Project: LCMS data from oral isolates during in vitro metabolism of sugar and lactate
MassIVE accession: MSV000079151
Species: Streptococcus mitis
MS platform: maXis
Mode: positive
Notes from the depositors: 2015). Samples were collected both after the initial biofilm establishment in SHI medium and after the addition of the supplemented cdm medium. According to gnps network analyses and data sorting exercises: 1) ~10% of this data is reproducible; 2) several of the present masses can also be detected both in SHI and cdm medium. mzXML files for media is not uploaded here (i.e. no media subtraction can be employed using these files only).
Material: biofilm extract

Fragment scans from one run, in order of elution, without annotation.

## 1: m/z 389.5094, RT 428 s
**Main peaks (>15%)** 110.9722 / 130.1519 / 187.1094 / 197.1330 / 215.9100 / 230.9908 / 241.8905 / 283.0283 / 333.6944 / 348.9948 / 349.0191 / 351.7498 / 360.0102 / 372.8972

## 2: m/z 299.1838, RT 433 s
**Main peaks (>15%)** 225.1124 / 284.8896 / 299.1821
**Other peaks (<15%)** 113.9692 / 208.9573 / 216.9201 / 224.1072 / 229.0169 / 257.2481 / 261.9511 / 267.1237 / 284.2350 / 289.2021 / 294.9604

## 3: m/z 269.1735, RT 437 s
**Main peaks (>15%)** 254.2481
**Other peaks (<15%)** 97.1032 / 100.0738 / 109.0955 / 137.0968 / 160.9877 / 181.0505 / 181.9836 / 188.9324 / 204.9890 / 211.0858 / 227.9189 / 240.0986 / 269.1750

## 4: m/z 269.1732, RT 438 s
**Main peaks (>15%)** 100.0777 / 211.2102 / 254.2455 / 255.2529 / 269.1739
**Other peaks (<15%)** 134.0565 / 135.0030 / 157.0177 / 159.9893 / 234.9398 / 248.0361 / 253.0922 / 264.9229 / 267.1855

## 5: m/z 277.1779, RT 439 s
**Main peaks (>15%)** 277.1777
**Other peaks (<15%)** 101.9513 / 159.1120 / 160.9852 / 194.9373 / 201.9261 / 212.9463 / 229.0019 / 235.0556 / 243.2047 / 245.1826 / 246.9965 / 258.0810 / 274.2682

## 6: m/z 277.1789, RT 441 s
**Main peaks (>15%)** 277.1773
**Other peaks (<15%)** 103.1000 / 141.9344 / 150.0883 / 194.9318 / 212.9434 / 216.9289 / 221.8783 / 228.1503 / 230.9576 / 235.1256 / 241.0802 / 256.1630 / 258.2568

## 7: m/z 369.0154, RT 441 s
**Main peaks (>15%)** 212.0034 / 216.8556 / 227.9490 / 257.0652 / 260.0542 / 271.2148 / 283.0551 / 291.2466 / 306.9958 / 328.9923 / 330.9915 / 339.0014 / 347.1441 / 349.0058

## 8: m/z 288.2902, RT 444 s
**Main peaks (>15%)** 249.9202 / 288.2897
**Other peaks (<15%)** 106.0888 / 119.0819 / 145.0981 / 169.9885 / 204.9890 / 206.0189 / 218.9649 / 227.2044 / 247.0278 / 264.9747 / 273.1783 / 285.9352

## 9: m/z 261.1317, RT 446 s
**Main peaks (>15%)** 261.1303
**Other peaks (<15%)** 130.9774 / 139.1127 / 146.9378 / 147.1115 / 175.9164 / 176.0061 / 201.0813 / 217.1605 / 219.0120 / 219.1063 / 220.8715 / 227.1174 / 256.9567

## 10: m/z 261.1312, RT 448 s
**Main peaks (>15%)** 149.1413 / 179.1032 / 261.1290
**Other peaks (<15%)** 134.0588 / 146.9957 / 149.0149 / 151.0382 / 155.9621 / 157.0077 / 184.8973 / 186.9243 / 216.0065 / 246.0995 / 258.9320

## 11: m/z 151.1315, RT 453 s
**Main peaks (>15%)** 134.0965 / 135.1041 / 136.1067 / 151.1301
**Other peaks (<15%)** 94.0630 / 104.0493 / 107.0694 / 107.0864 / 115.0567 / 120.0805 / 122.0936 / 124.9890 / 132.0012 / 148.1113

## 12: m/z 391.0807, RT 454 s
**Main peaks (>15%)** 269.9381 / 297.9931 / 306.9087 / 320.9847 / 330.0003 / 347.9129 / 347.9975 / 349.0041 / 353.1659 / 358.0017 / 360.0127 / 373.9549 / 375.9627 / 389.2516

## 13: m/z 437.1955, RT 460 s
**Main peaks (>15%)** 263.1571 / 391.0800 / 437.1931
**Other peaks (<15%)** 135.0052 / 277.8326 / 279.8897 / 286.8816 / 322.8305 / 331.2666 / 361.2791 / 373.3507 / 382.0569 / 391.9227 / 426.4849

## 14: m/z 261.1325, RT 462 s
**Main peaks (>15%)** 221.9494 / 259.1701 / 261.1314
**Other peaks (<15%)** 97.9916 / 117.0707 / 148.8983 / 180.9192 / 194.9567 / 200.9543 / 204.1464 / 217.0959 / 220.9426 / 222.1813 / 259.0889

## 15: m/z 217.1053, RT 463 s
**Main peaks (>15%)** 156.9778 / 160.1000 / 217.1050
**Other peaks (<15%)** 100.9550 / 122.0450 / 123.0099 / 133.9643 / 146.9981 / 164.1035 / 164.9791 / 171.0358 / 198.9422 / 201.8779 / 204.0953

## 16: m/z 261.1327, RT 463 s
**Main peaks (>15%)** 222.1838 / 259.1690 / 261.1332
**Other peaks (<15%)** 94.9443 / 161.0735 / 167.9964 / 179.0716 / 181.0451 / 215.1036 / 222.9616 / 229.0771 / 238.9404 / 242.1536 / 259.1306

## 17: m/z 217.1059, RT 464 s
**Main peaks (>15%)** 128.9853 / 217.1054
**Other peaks (<15%)** 116.9696 / 117.0600 / 133.9275 / 135.9364 / 156.8906 / 167.9218 / 174.1235 / 175.0070 / 176.9977 / 198.0787 / 199.9035 / 206.1075

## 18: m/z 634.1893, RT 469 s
**Main peaks (>15%)** 616.1738 / 617.1823 / 632.1700
**Other peaks (<15%)** 289.9575 / 313.2130 / 366.9453 / 473.2264 / 556.1448 / 599.1674 / 609.1072 / 616.2599 / 618.1771 / 619.1733 / 628.1591

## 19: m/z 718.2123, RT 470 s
**Main peaks (>15%)** 571.1522 / 572.1476 / 573.1514 / 614.1597 / 615.1641 / 632.1644
**Other peaks (<15%)** 554.1412 / 574.1502 / 586.1638 / 612.1680 / 616.1667 / 617.1750 / 644.0229 / 674.1797

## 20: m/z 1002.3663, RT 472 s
**Main peaks (>15%)** 409.1644 / 616.1744 / 617.1788 / 618.1730 / 1002.3563
**Other peaks (<15%)** 217.0843 / 597.1473 / 614.1788 / 617.0703 / 617.4708 / 622.0289 / 626.5638 / 660.9837 / 956.4366

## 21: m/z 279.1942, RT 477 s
**Main peaks (>15%)** 279.1924
**Other peaks (<15%)** 107.0822 / 140.1475 / 144.9159 / 145.0190 / 165.9724 / 179.9675 / 194.9261 / 205.9561 / 211.9918 / 245.0922 / 251.0849 / 273.9024 / 277.1364

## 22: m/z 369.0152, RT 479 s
**Main peaks (>15%)** 167.9371 / 168.9729 / 179.9675 / 220.1829 / 314.0553 / 323.0560 / 326.0508 / 329.0516 / 330.9843 / 337.0690 / 346.0766 / 346.8803 / 347.0069 / 348.7218

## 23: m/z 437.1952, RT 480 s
**Main peaks (>15%)** 437.1929
**Other peaks (<15%)** 113.0173 / 175.1123 / 188.9187 / 226.1616 / 259.1210 / 267.7843 / 303.1216 / 314.0800 / 336.6859 / 346.2251 / 360.0395 / 405.3609 / 432.4020

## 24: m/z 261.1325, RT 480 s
**Main peaks (>15%)** 101.9513 / 222.1778 / 261.1306
**Other peaks (<15%)** 133.0698 / 155.0835 / 156.9628 / 161.0559 / 163.1132 / 169.0686 / 173.0824 / 203.1381 / 245.1357 / 256.1025 / 259.2909

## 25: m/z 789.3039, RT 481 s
**Main peaks (>15%)** 616.1750 / 617.1770
**Other peaks (<15%)** 437.1889 / 500.2796 / 555.1595 / 557.1604 / 558.1622 / 571.5644 / 614.1839 / 614.2401 / 615.1957 / 618.1789 / 681.9203 / 692.9406

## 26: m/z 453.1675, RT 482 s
**Main peaks (>15%)** 133.9182 / 183.0536 / 223.9690 / 280.0279 / 282.0282 / 298.0394 / 300.0322 / 453.1646
**Other peaks (<15%)** 224.1310 / 246.9913 / 348.0753 / 358.2894 / 374.0548 / 451.2814

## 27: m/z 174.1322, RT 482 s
**Main peaks (>15%)** 118.0655 / 132.0021 / 174.1299
**Other peaks (<15%)** 116.0801 / 132.0295 / 132.0835 / 135.1093 / 137.9673 / 141.0206 / 145.0981 / 146.0826 / 150.0160 / 158.0243 / 158.0853

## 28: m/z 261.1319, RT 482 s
**Main peaks (>15%)** 261.1305
**Other peaks (<15%)** 93.0649 / 109.0933 / 131.0799 / 148.9421 / 157.0177 / 161.0634 / 179.9702 / 202.9198 / 203.0985 / 220.1297 / 231.0815 / 245.1856 / 259.0857

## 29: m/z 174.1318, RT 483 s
**Main peaks (>15%)** 150.0142 / 174.1309
**Other peaks (<15%)** 94.9637 / 120.0699 / 129.0259 / 131.9996 / 133.0835 / 133.9666 / 140.0791 / 151.9371 / 156.9752

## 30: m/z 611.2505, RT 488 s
**Main peaks (>15%)** 209.9655 / 253.9192 / 391.7968 / 404.3919 / 433.4386 / 439.8720 / 476.1819 / 476.2154 / 477.1816 / 541.1580 / 543.1646 / 552.0082 / 555.1658 / 557.1597

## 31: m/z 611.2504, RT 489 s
**Main peaks (>15%)** 107.9676 / 266.8473 / 298.0927 / 322.2088 / 387.0643 / 404.9243 / 476.1808 / 477.1785 / 514.3275 / 555.1708 / 556.1667 / 556.6376 / 557.1625 / 611.2449

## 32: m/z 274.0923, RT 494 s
**Main peaks (>15%)** 96.0798 / 138.1269 / 139.1350 / 140.1426 / 162.1260 / 172.1144 / 274.0902
**Other peaks (<15%)** 97.0844 / 144.9543 / 160.1087 / 191.9755 / 194.9362 / 198.0730 / 244.0776

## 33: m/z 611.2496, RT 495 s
**Main peaks (>15%)** 166.0519 / 172.1150 / 187.0877 / 242.0918 / 340.9022 / 499.1452 / 554.5454 / 554.6766 / 555.1649 / 556.1693 / 557.1566 / 562.1259 / 565.9307 / 577.4413

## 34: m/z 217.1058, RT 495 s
**Main peaks (>15%)** 217.1046
**Other peaks (<15%)** 125.0512 / 134.9428 / 136.0432 / 145.9600 / 165.0047 / 176.9950 / 186.0737 / 193.0026 / 205.9418 / 211.0164

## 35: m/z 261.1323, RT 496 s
**Main peaks (>15%)** 203.1400 / 261.1314
**Other peaks (<15%)** 146.1067 / 147.0826 / 152.9668 / 178.9624 / 186.0519 / 201.9487 / 204.9890 / 214.9256 / 219.1093 / 222.1807 / 243.1705 / 259.1672

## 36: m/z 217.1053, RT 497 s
**Main peaks (>15%)** 217.1033
**Other peaks (<15%)** 103.0211 / 117.0707 / 125.9832 / 145.9768 / 158.8886 / 171.1112 / 174.0446 / 187.1230 / 199.9456 / 204.9491

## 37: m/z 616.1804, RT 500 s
**Main peaks (>15%)** 557.1613 / 558.1655 / 616.1753
**Other peaks (<15%)** 337.0995 / 498.1490 / 499.1486 / 500.1497 / 542.1450 / 543.1447 / 555.1603 / 556.1672 / 559.1696 / 560.1774 / 614.1784

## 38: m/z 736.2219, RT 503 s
**Main peaks (>15%)** 178.9384 / 254.9032 / 257.1003 / 337.0988 / 349.0303 / 602.9814 / 631.1618 / 632.1686 / 633.1785 / 634.1486 / 658.1872 / 710.7344 / 718.2079 / 736.2144

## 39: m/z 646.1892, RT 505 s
**Main peaks (>15%)** 644.0100 / 646.1856
**Other peaks (<15%)** 163.0777 / 271.9332 / 324.0764 / 337.1052 / 400.0812 / 543.1229 / 572.1453 / 581.9697 / 597.1864 / 603.1631 / 631.1644 / 642.2787

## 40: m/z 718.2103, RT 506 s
**Main peaks (>15%)** 573.1563 / 631.1655 / 632.1691 / 633.1786 / 658.1823 / 659.1843 / 660.1928 / 718.2028
**Other peaks (<15%)** 571.1826 / 574.1544 / 604.1563 / 615.1683 / 634.1783 / 675.1860

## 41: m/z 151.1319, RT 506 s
**Main peaks (>15%)** 134.0960 / 135.1043 / 151.1302
**Other peaks (<15%)** 93.0735 / 105.0368 / 106.0681 / 108.0793 / 109.0809 / 120.0820 / 135.0076 / 136.1063 / 139.0635 / 148.1151 / 149.0590

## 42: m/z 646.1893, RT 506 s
**Main peaks (>15%)** 644.0106
**Other peaks (<15%)** 269.1246 / 337.1045 / 553.1366 / 558.1365 / 572.1401 / 585.3544 / 602.1719 / 616.2202 / 625.1698 / 629.1570 / 631.1643 / 643.5603 / 646.1860

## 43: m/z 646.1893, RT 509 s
**Main peaks (>15%)** 581.2402 / 582.2520 / 631.1619 / 644.0098 / 646.1890
**Other peaks (<15%)** 343.2173 / 520.2207 / 536.2426 / 539.2098 / 544.1438 / 603.1672 / 604.1674 / 613.2637 / 632.1550

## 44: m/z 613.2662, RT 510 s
**Main peaks (>15%)** 555.1585 / 557.1627 / 558.1647
**Other peaks (<15%)** 203.9844 / 327.1826 / 463.7196 / 469.8122 / 496.8357 / 497.1700 / 498.1503 / 499.1674 / 543.1542 / 556.1873 / 559.1477

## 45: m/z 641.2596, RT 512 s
**Main peaks (>15%)** 172.1097 / 204.0885 / 306.1280 / 404.1595 / 412.8842 / 458.1692 / 476.1855 / 477.1838 / 521.2378 / 545.9135 / 596.5392 / 615.1581 / 629.1616 / 641.2521

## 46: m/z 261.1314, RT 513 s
**Main peaks (>15%)** 259.1708 / 261.1301
**Other peaks (<15%)** 115.0104 / 134.0633 / 149.1291 / 158.9311 / 172.1136 / 196.9708 / 203.1381 / 204.1435 / 222.1806 / 226.0747 / 237.9323 / 257.9496

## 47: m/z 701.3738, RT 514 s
**Main peaks (>15%)** 539.3092 / 644.0151 / 701.3718
**Other peaks (<15%)** 243.0028 / 333.1419 / 372.0367 / 431.9934 / 450.9220 / 516.1477 / 518.7644 / 556.7875 / 632.9410 / 637.7065 / 656.1796

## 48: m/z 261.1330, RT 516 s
**Main peaks (>15%)** 261.1303
**Other peaks (<15%)** 135.0005 / 140.9827 / 157.0999 / 158.9212 / 173.1347 / 180.9299 / 216.9229 / 221.9345 / 222.1896 / 224.9899 / 232.9245 / 237.9938 / 259.1689

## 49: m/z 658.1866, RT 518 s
**Main peaks (>15%)** 557.1613 / 558.1676 / 616.1766 / 617.1743
**Other peaks (<15%)** 186.0873 / 222.9914 / 370.2196 / 432.8835 / 460.2164 / 598.1544 / 613.9843 / 616.5908 / 618.1754 / 640.9930

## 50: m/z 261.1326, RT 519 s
**Main peaks (>15%)** 261.1303
**Other peaks (<15%)** 154.9150 / 157.0127 / 167.0407 / 177.9681 / 180.9460 / 203.1383 / 216.9611 / 218.9444 / 221.1141 / 221.1467 / 234.9550 / 245.1577 / 259.2845

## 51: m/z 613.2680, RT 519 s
**Main peaks (>15%)** 555.1693 / 557.1578 / 558.1655
**Other peaks (<15%)** 142.9533 / 166.0827 / 407.0456 / 446.0417 / 496.1130 / 498.1424 / 499.1452 / 499.1763 / 506.8222 / 540.0104 / 599.1575

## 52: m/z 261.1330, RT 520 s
**Main peaks (>15%)** 261.1295
**Other peaks (<15%)** 98.9534 / 129.9204 / 142.9890 / 155.0165 / 188.9159 / 203.1297 / 221.1525 / 222.1747 / 227.0933 / 245.1077 / 249.9326 / 250.9373 / 259.2876

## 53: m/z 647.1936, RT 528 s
**Main peaks (>15%)** 644.0099 / 645.0117
**Other peaks (<15%)** 349.1158 / 359.8961 / 389.9907 / 421.9107 / 453.2242 / 498.6606 / 555.1829 / 577.0061 / 605.1948 / 609.2985 / 644.1308 / 647.1880

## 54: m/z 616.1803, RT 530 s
**Main peaks (>15%)** 557.1622 / 558.1623 / 616.1759
**Other peaks (<15%)** 219.8965 / 396.0388 / 455.9991 / 473.3603 / 476.0183 / 483.1397 / 498.1518 / 555.1574 / 557.6003 / 559.1743 / 614.1820

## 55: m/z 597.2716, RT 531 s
**Main peaks (>15%)** 567.2133 / 597.2717
**Other peaks (<15%)** 163.0268 / 216.1030 / 236.1336 / 273.1256 / 297.1260 / 372.4322 / 384.1733 / 482.2171 / 510.2262 / 511.2267 / 523.2231 / 565.1685

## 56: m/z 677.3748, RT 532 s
**Main peaks (>15%)** 515.3176 / 616.1782 / 677.3680
**Other peaks (<15%)** 147.0319 / 148.0327 / 204.0555 / 317.2552 / 418.9969 / 422.8391 / 514.7473 / 516.3141 / 516.8128 / 622.0336 / 645.8340

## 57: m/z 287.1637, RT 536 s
**Main peaks (>15%)** 287.1608
**Other peaks (<15%)** 107.0863 / 133.0652 / 135.1208 / 159.1019 / 181.0986 / 187.0822 / 203.0021 / 220.9336 / 252.9401 / 261.1142 / 265.1269 / 283.9095 / 285.2928

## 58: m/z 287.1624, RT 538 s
**Main peaks (>15%)** 287.1615
**Other peaks (<15%)** 139.0001 / 142.0766 / 147.1115 / 153.1268 / 201.9373 / 212.8851 / 229.1523 / 251.9377 / 264.9325 / 266.9577 / 269.1846 / 280.9495 / 285.2692

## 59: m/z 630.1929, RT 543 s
**Main peaks (>15%)** 557.1628 / 558.1794 / 571.1633 / 573.2119 / 590.3001 / 590.7161 / 630.1906
**Other peaks (<15%)** 323.2027 / 345.1040 / 380.1457 / 415.2414 / 479.2240 / 520.8384 / 572.6546

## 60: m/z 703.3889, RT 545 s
**Main peaks (>15%)** 365.1076 / 418.2395 / 446.1635 / 483.9800 / 503.3244 / 541.3338 / 639.6633 / 644.0215 / 703.3862
**Other peaks (<15%)** 172.1071 / 542.3308 / 617.1661 / 621.0561 / 645.0115

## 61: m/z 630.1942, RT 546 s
**Main peaks (>15%)** 557.1614 / 558.1680 / 571.1763 / 630.1901
**Other peaks (<15%)** 127.1094 / 277.2060 / 282.0883 / 316.0971 / 362.0551 / 481.9944 / 498.1519 / 555.6378 / 573.1736 / 628.1915

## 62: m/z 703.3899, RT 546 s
**Main peaks (>15%)** 541.3347 / 542.3329 / 644.0081 / 703.3842
**Other peaks (<15%)** 259.1434 / 360.1792 / 365.0870 / 458.9747 / 620.9471 / 625.5329 / 634.6899 / 688.3536 / 700.3943 / 700.8632

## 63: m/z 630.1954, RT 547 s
**Main peaks (>15%)** 557.1628 / 571.1714 / 572.1833 / 628.1957 / 630.1909
**Other peaks (<15%)** 135.0052 / 169.0970 / 261.1079 / 341.1999 / 450.3012 / 499.1531 / 558.1689 / 573.1907 / 598.5438

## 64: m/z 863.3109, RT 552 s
**Main peaks (>15%)** 242.2833 / 243.2831 / 622.0267
**Other peaks (<15%)** 227.9489 / 431.0717 / 435.1721 / 540.0079 / 543.0159 / 608.1985 / 616.2101 / 623.0277 / 625.0402 / 710.2357 / 843.1327

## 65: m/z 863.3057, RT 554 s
**Main peaks (>15%)** 242.2814 / 622.0264 / 623.0353
**Other peaks (<15%)** 234.1593 / 238.1781 / 242.1133 / 243.2823 / 313.1741 / 485.0050 / 554.5593 / 608.1444 / 680.7097 / 744.8246 / 794.4086

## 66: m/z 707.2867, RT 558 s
**Main peaks (>15%)** 365.1366 / 366.1394
**Other peaks (<15%)** 248.9867 / 304.2091 / 339.0308 / 364.2853 / 384.8905 / 397.1805 / 408.9310 / 416.1260 / 558.1694 / 602.0308 / 626.0211 / 681.7593

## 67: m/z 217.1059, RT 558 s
**Main peaks (>15%)** 217.1049
**Other peaks (<15%)** 132.8954 / 133.0055 / 142.0766 / 151.0040 / 164.0933 / 174.9964 / 176.9738 / 185.0110 / 193.0026 / 194.9734 / 204.0924 / 204.9691 / 207.1144

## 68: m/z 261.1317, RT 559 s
**Main peaks (>15%)** 151.0331 / 207.0947 / 261.1312
**Other peaks (<15%)** 109.0144 / 123.0806 / 143.9950 / 163.0354 / 172.1098 / 177.0453 / 181.9621 / 203.1382 / 205.9561 / 245.1919 / 259.2524

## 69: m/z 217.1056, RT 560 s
**Main peaks (>15%)** 217.1046
**Other peaks (<15%)** 100.9890 / 134.0035 / 164.0984 / 173.1059 / 174.9911 / 175.1122 / 204.0753 / 204.9348 / 209.0896

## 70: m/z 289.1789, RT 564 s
**Main peaks (>15%)** 241.1914 / 281.1998 / 287.2323 / 289.1779
**Other peaks (<15%)** 96.9934 / 117.0707 / 150.9404 / 170.1052 / 193.9271 / 215.0335 / 215.1812 / 253.1902 / 266.9675 / 287.3065

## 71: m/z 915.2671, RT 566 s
**Main peaks (>15%)** 294.2400 / 295.2441 / 644.0118
**Other peaks (<15%)** 312.2556 / 519.7897 / 539.8069 / 645.0072 / 645.2021 / 648.7912 / 677.0750 / 846.9106 / 861.0721

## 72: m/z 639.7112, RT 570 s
**Main peaks (>15%)** 117.0902 / 175.1097 / 210.1126 / 218.1265 / 343.2175 / 355.2035 / 443.2763 / 450.9267 / 552.0739 / 596.9432 / 602.0402 / 621.0764 / 638.0239 / 639.7089

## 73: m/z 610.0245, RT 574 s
**Main peaks (>15%)** 221.1395 / 243.1427 / 254.1365 / 337.1902 / 355.2348 / 365.1314 / 366.1516 / 608.0284 / 608.3483 / 610.0204
**Other peaks (<15%)** 166.0879 / 291.2331 / 451.2281 / 573.3503

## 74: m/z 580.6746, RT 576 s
**Main peaks (>15%)** 177.1087 / 221.1312 / 232.1249 / 247.2031 / 266.1748 / 365.1403 / 429.9653 / 481.2551 / 515.2850 / 551.3073 / 551.6430 / 578.6642 / 578.9963 / 580.6721

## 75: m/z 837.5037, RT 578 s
**Main peaks (>15%)** 793.4951 / 837.4987
**Other peaks (<15%)** 124.0784 / 140.9120 / 155.0984 / 215.1212 / 292.2495 / 365.1321 / 412.2378 / 608.9205 / 704.7836 / 707.5496 / 778.9750 / 835.5078

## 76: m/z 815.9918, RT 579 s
**Main peaks (>15%)** 184.0752 / 813.0334 / 815.9855
**Other peaks (<15%)** 121.0709 / 135.0030 / 288.9958 / 365.1328 / 428.2626 / 529.3241 / 760.5168 / 812.4910 / 812.9835 / 813.6804 / 814.0032

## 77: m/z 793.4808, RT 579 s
**Main peaks (>15%)** 102.0679 / 133.0869 / 172.0602 / 177.1222 / 219.1241 / 237.1382 / 365.1328 / 480.1874 / 489.8694 / 566.3049 / 644.0236 / 646.8109 / 753.0437 / 788.0553

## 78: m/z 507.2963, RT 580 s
**Main peaks (>15%)** 189.0399 / 396.9664 / 507.2934
**Other peaks (<15%)** 102.0659 / 111.0393 / 121.0708 / 177.1114 / 243.1551 / 304.1814 / 377.2333 / 424.9002 / 457.3008 / 492.9398 / 504.7231

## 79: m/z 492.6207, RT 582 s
**Main peaks (>15%)** 139.0682 / 171.1035 / 191.7743 / 193.0690 / 264.0394 / 349.2201 / 354.1915 / 398.9237 / 434.9149 / 452.1784 / 458.2333 / 463.7498 / 472.2528 / 490.9509

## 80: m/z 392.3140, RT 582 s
**Main peaks (>15%)** 183.0403 / 207.9804 / 226.9136 / 255.0177 / 258.0778 / 269.0659 / 276.9809 / 309.9530 / 338.8916 / 349.0007 / 351.2052 / 360.0074 / 362.2446 / 392.3114

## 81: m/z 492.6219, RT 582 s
**Main peaks (>15%)** 133.0911 / 173.0832 / 188.0963 / 199.1220 / 210.1155 / 221.9258 / 284.1445 / 287.1785 / 289.2022 / 455.2136 / 469.4243 / 474.2487 / 490.5480 / 490.9424

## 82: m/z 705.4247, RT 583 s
**Main peaks (>15%)** 365.1352 / 366.1396 / 705.4192
**Other peaks (<15%)** 165.0891 / 209.1146 / 221.1396 / 243.0993 / 265.1621 / 365.2452 / 367.1326 / 644.0101 / 702.9205 / 703.0383 / 703.4528

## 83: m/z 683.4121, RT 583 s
**Main peaks (>15%)** 341.2107 / 365.1359 / 683.4062
**Other peaks (<15%)** 133.0836 / 291.2302 / 309.6938 / 366.1438 / 393.3229 / 397.2604 / 425.9183 / 639.3788 / 643.6059 / 644.0038 / 680.9274

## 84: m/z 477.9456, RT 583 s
**Main peaks (>15%)** 431.8656 / 463.2553 / 475.9405 / 477.9428
**Other peaks (<15%)** 201.1463 / 202.0930 / 233.0584 / 289.1819 / 291.2282 / 392.8849 / 416.1463 / 464.2385 / 475.2764 / 476.2666

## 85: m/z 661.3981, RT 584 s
**Main peaks (>15%)** 341.2115 / 362.9114 / 363.9130 / 364.9102 / 365.1351 / 661.3941
**Other peaks (<15%)** 209.1185 / 221.1377 / 342.2137 / 357.0333 / 380.9259 / 382.9244 / 493.7621 / 658.9081

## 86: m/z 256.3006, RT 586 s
**Main peaks (>15%)** 256.2988
**Other peaks (<15%)** 143.9783 / 153.0258 / 153.1268 / 166.9507 / 182.0802 / 193.0136 / 194.9345 / 203.1413 / 219.2153 / 233.0734 / 239.1497 / 246.1402 / 250.9437

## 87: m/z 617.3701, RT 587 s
**Main peaks (>15%)** 617.3660
**Other peaks (<15%)** 146.1019 / 243.1488 / 254.1507 / 287.1750 / 313.2231 / 327.2258 / 348.1942 / 554.8218 / 557.1609 / 558.0089 / 558.1686 / 595.2083 / 606.4917

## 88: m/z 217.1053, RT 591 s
**Main peaks (>15%)** 217.1043
**Other peaks (<15%)** 114.0925 / 129.9909 / 135.9225 / 143.0843 / 155.0662 / 156.8881 / 161.9791 / 170.1105 / 172.0916 / 174.9912 / 188.1208 / 199.0659

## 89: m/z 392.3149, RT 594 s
**Main peaks (>15%)** 337.9799 / 392.3115
**Other peaks (<15%)** 166.9790 / 172.1177 / 191.9066 / 199.0237 / 228.9085 / 239.9383 / 245.2232 / 258.9353 / 303.2276 / 353.9555 / 361.0108 / 390.2981

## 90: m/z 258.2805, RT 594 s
**Main peaks (>15%)** 120.9351 / 170.0378 / 189.1677 / 197.9610 / 205.9190 / 234.0499 / 256.3025
**Other peaks (<15%)** 237.8988

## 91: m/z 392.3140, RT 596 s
**Main peaks (>15%)** 390.2975 / 392.3122
**Other peaks (<15%)** 121.1037 / 151.1141 / 182.9971 / 221.1882 / 236.1615 / 261.1369 / 264.2625 / 325.2166 / 339.0092 / 349.0080 / 371.9640 / 373.1702
